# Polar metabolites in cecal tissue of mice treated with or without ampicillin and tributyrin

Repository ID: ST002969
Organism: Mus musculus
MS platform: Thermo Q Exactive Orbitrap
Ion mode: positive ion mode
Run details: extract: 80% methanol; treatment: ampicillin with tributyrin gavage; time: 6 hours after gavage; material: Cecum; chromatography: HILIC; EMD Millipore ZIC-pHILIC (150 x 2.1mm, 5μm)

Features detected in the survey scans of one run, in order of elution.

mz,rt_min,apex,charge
202.144,4.66,6.6e4,-
762.529,4.66,1.1e5,-
521.159,4.66,1.0e5,-
552.402,4.69,4.1e5,1
566.454,4.69,1.1e5,1
572.371,4.69,1.1e5,-
124.087,4.72,3.4e5,1
190.144,4.72,2.6e5,1
126.022,4.72,2.1e5,-
264.127,4.72,8.0e4,-
598.431,4.72,5.1e5,1
448.342,4.72,3.8e5,-
550.387,4.72,3.4e5,1
570.356,4.72,1.9e5,-
562.327,4.72,1.7e5,-
446.326,4.72,1.5e5,-
622.394,4.72,8.0e4,-
206.139,4.75,5.8e5,1
282.137,4.75,1.5e5,-
414.358,4.75,5.7e4,-
482.294,4.75,5.9e5,-
500.304,4.75,5.1e5,1
523.327,4.75,1.5e5,-
540.335,4.75,1.1e5,-
453.344,4.75,1.0e5,-
470.131,4.75,9.1e4,-
60.045,4.78,5.2e5,-
64.016,4.78,3.6e5,-
331.205,4.78,2.0e5,1
245.186,4.78,1.2e5,-
422.326,4.78,9.0e4,-
183.113,4.78,6.4e4,-
74.071,4.78,6.3e4,-
573.356,4.78,5.6e5,1
538.386,4.78,4.8e5,-
548.371,4.78,3.7e5,-
226.180,4.81,7.6e5,1
370.295,4.81,5.7e5,1
396.311,4.81,2.8e5,1
124.052,4.81,2.3e5,-
343.295,4.81,2.1e5,-
231.170,4.81,2.0e5,-
220.100,4.81,1.8e5,-
240.102,4.81,1.7e5,-
386.326,4.81,1.3e5,-
164.082,4.81,9.2e4,-
216.069,4.81,8.7e4,-
394.296,4.81,7.7e4,-
80.049,4.81,7.5e4,-
113.071,4.81,7.2e4,-
317.189,4.81,6.4e4,-
518.323,4.81,6.8e5,1
478.328,4.81,5.3e5,-
538.320,4.81,3.9e5,1
506.360,4.81,3.3e5,-
470.384,4.81,2.5e5,-
536.303,4.81,2.1e5,-
572.325,4.81,1.9e5,-
506.324,4.81,1.5e5,-
578.309,4.81,1.3e5,-
344.279,4.84,4.0e5,1
230.175,4.84,3.0e5,-
416.337,4.84,2.7e5,1
161.092,4.84,2.5e5,-
69.045,4.84,2.1e5,-
148.097,4.84,2.0e5,-
212.164,4.84,1.8e5,-
247.167,4.84,1.8e5,-
368.279,4.84,1.6e5,-
150.058,4.84,1.4e5,-
222.092,4.84,1.3e5,-
97.040,4.84,1.2e5,-
206.085,4.84,1.1e5,-
302.196,4.84,1.1e5,-
414.321,4.84,1.1e5,1
144.066,4.84,8.4e4,-
267.134,4.84,7.9e4,-
342.264,4.84,7.6e4,-
183.102,4.84,6.6e4,-
304.158,4.84,5.9e4,-
245.096,4.84,5.7e4,-
106.065,4.84,5.6e4,-
462.297,4.84,7.5e5,1
550.277,4.84,7.3e5,1
504.308,4.84,7.2e5,1
865.407,4.84,5.4e5,-
508.340,4.84,4.0e5,1
471.281,4.84,3.9e5,-
468.368,4.84,3.8e5,-
452.313,4.84,3.5e5,-
529.293,4.84,3.1e5,-
574.277,4.84,3.1e5,-
481.400,4.84,2.8e5,1
446.260,4.84,2.5e5,-
476.276,4.84,2.5e5,-
492.345,4.84,1.9e5,-
484.282,4.84,1.8e5,-
548.261,4.84,1.8e5,-
536.371,4.84,1.7e5,-
450.267,4.84,1.4e5,-
